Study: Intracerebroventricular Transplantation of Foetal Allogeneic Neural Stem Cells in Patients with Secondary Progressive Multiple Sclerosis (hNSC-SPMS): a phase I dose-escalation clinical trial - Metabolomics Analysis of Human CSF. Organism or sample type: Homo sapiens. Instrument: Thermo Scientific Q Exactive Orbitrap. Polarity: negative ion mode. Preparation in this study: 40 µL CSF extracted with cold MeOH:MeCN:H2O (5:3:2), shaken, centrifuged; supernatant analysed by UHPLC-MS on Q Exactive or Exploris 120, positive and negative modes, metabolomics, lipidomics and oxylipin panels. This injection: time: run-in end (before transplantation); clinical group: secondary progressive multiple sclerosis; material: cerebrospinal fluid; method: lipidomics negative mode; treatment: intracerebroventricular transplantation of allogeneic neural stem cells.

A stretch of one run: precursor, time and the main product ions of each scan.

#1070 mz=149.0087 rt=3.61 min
65.0130(5), 65.9970(3), 74.9892(6), 93.0000(9), 110.9339(3), 120.9533(3), 131.0598(4), 145.0031(2), 149.0085(100)

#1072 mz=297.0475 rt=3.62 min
95.9493(13), 124.9356(13), 149.0090(66), 264.9853(59), 281.0168(34), 297.0466(100)

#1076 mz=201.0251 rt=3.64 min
59.0124(100), 157.0347(5), 159.0145(8), 201.0251(12)

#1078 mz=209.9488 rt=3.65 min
61.9869(100), 209.9487(42)

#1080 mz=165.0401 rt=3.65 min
74.9894(4), 91.0206(4), 92.9999(6), 149.0085(100), 165.0400(16)

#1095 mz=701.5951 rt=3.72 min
59.0123(100), 95.9155(22), 115.0597(26), 161.1887(21), 387.2749(38), 641.5731(97)

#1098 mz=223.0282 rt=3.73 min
59.0124(1), 74.9893(3), 92.9999(4), 149.0085(2), 180.9654(1), 206.9963(2), 223.0280(100)

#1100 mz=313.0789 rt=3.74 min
67.0183(3), 74.9893(8), 91.0206(100), 92.9999(16), 124.8315(3), 159.9612(2), 171.8076(2), 223.0281(5)

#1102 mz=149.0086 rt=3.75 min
54.0340(2), 65.0131(4), 65.9972(4), 74.9891(5), 93.0000(7), 149.0085(100)

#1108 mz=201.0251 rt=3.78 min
59.0124(100), 157.0351(5), 159.0140(7), 201.0245(10)

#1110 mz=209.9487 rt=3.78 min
61.9869(100), 209.9485(34)

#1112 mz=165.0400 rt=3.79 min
74.9893(5), 91.0206(4), 93.0000(7), 149.0085(100), 165.0398(15)

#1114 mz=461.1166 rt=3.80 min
89.0414(83), 264.9851(2), 281.0163(27), 282.9955(6), 339.0020(15), 355.0360(4), 371.0660(100), 398.1263(2), 445.0844(9), 461.1172(3)

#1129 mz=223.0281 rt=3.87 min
59.0123(1), 74.9892(4), 92.9999(4), 149.0084(4), 180.9640(1), 206.9962(2), 223.0280(100)

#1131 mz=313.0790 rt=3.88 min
74.9893(12), 91.0207(100), 93.0001(12), 175.0362(3), 223.0280(7), 297.0488(3)

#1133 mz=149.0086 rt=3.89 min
65.0130(5), 65.9972(3), 74.9894(6), 91.0288(3), 93.0000(7), 105.0697(3), 109.0258(3), 149.0085(100)

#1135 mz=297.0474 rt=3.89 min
92.0944(25), 146.0038(25), 149.0085(78), 162.1223(23), 264.9846(71), 297.0477(100)

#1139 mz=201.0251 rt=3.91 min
59.0124(100), 157.0348(6), 159.0131(7), 201.0249(11)

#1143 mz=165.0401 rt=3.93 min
74.9893(4), 91.0207(4), 93.0001(7), 149.0086(100), 165.0401(16)

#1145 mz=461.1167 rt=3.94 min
89.0414(80), 223.0293(2), 281.0157(30), 282.9954(8), 339.0042(16), 355.0352(6), 357.0128(2), 371.0660(100), 373.0450(2), 445.0857(8)

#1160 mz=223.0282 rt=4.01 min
74.9893(3), 93.0000(5), 149.0085(4), 194.9807(1), 206.9966(2), 223.0280(100)

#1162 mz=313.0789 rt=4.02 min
57.0307(2), 74.9893(10), 91.0207(100), 92.9999(16), 223.0275(5), 294.3112(3)

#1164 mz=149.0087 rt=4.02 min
65.0131(6), 65.9971(5), 74.9893(6), 91.0283(3), 93.0001(9), 106.1133(3), 149.0086(100)

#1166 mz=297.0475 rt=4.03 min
77.0059(17), 99.9674(17), 149.0085(72), 170.9157(17), 264.9842(33), 281.0158(40), 297.0466(100)

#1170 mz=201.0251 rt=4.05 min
59.0124(100), 157.0347(5), 159.0145(8), 201.0249(14)

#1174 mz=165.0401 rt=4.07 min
74.9893(4), 91.0207(5), 92.9999(6), 149.0085(100), 165.0400(15)

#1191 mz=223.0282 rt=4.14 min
74.9893(4), 93.0000(4), 149.0085(3), 180.9650(1), 206.9970(2), 223.0281(100)

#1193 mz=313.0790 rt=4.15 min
59.9656(2), 74.9893(12), 91.0207(100), 92.9999(13), 180.2089(2), 200.0481(3), 223.0275(4)

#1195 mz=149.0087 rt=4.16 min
65.0131(5), 65.9971(5), 74.9893(6), 85.9091(3), 93.0001(6), 149.0086(100)

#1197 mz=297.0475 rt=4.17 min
149.0087(75), 209.0297(17), 240.8448(22), 264.9860(34), 297.0470(100)

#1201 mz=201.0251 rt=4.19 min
59.0124(100), 157.0351(4), 159.0142(7), 201.0255(10)

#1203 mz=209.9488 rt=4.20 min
61.9869(100), 209.9486(40)

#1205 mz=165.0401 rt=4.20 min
74.9893(5), 91.0206(4), 92.9999(7), 149.0085(100), 165.0400(16)

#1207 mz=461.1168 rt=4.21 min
89.0414(74), 264.9840(2), 281.0161(23), 282.9946(8), 299.0261(2), 339.0036(17), 355.0346(8), 357.0146(3), 371.0661(100), 375.0259(4), 445.0859(12), 461.1166(5)

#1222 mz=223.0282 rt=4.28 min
59.0122(1), 74.9893(4), 93.0001(5), 149.0088(4), 194.9804(1), 206.9965(2), 223.0280(100)

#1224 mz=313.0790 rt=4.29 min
62.9693(2), 74.9893(9), 91.0207(100), 91.8971(2), 92.9998(11), 221.0681(2), 223.0283(4), 297.0478(3)

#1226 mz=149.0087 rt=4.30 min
65.0131(9), 65.9972(3), 73.0058(3), 74.9894(6), 91.0290(4), 92.9998(6), 149.0085(100)

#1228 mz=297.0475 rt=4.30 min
128.0126(15), 149.0086(81), 219.2185(17), 264.9841(37), 281.0146(25), 297.0486(100)

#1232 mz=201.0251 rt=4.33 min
59.0124(100), 157.0352(5), 159.0141(8), 201.0251(12)

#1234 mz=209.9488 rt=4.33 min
61.9869(100), 209.9488(37)

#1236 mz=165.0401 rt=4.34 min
74.9893(5), 91.0205(4), 93.0000(7), 149.0085(100), 165.0400(16)

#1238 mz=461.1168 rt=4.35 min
89.0414(98), 223.0270(3), 264.9854(4), 281.0162(30), 282.9957(8), 339.0037(20), 355.0341(8), 371.0662(100), 445.0855(12), 461.1164(3)

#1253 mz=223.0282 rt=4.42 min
59.0123(1), 74.9894(4), 93.0000(5), 149.0085(3), 180.9656(1), 194.9805(1), 206.9962(2), 223.0280(100)

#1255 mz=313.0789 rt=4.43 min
74.9895(11), 91.0207(100), 92.9999(13), 205.1904(2), 214.7650(2), 223.0271(3), 297.0457(3)

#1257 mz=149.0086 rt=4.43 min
65.0131(3), 74.9894(5), 92.9999(9), 95.9316(3), 149.0086(100)

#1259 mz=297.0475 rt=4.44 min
135.0259(13), 147.1818(14), 149.0087(47), 264.9849(20), 281.0152(32), 283.9843(15), 297.0478(100)

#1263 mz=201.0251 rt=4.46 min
59.0124(100), 157.0349(4), 159.0145(6), 201.0249(10)

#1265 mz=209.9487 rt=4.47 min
61.9869(100), 209.9486(34)

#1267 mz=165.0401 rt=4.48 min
74.9893(4), 91.0208(4), 92.9999(6), 149.0085(100), 150.0087(2), 165.0400(17)

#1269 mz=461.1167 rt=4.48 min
89.0414(77), 264.9860(4), 281.0159(33), 282.9953(6), 299.0260(2), 339.0038(17), 355.0346(6), 357.0153(3), 371.0661(100), 445.0856(12), 461.1169(4)

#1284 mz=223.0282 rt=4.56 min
59.0123(1), 74.9893(4), 93.0001(4), 111.9690(1), 129.0114(1), 149.0085(4), 206.9968(2), 223.0280(100)
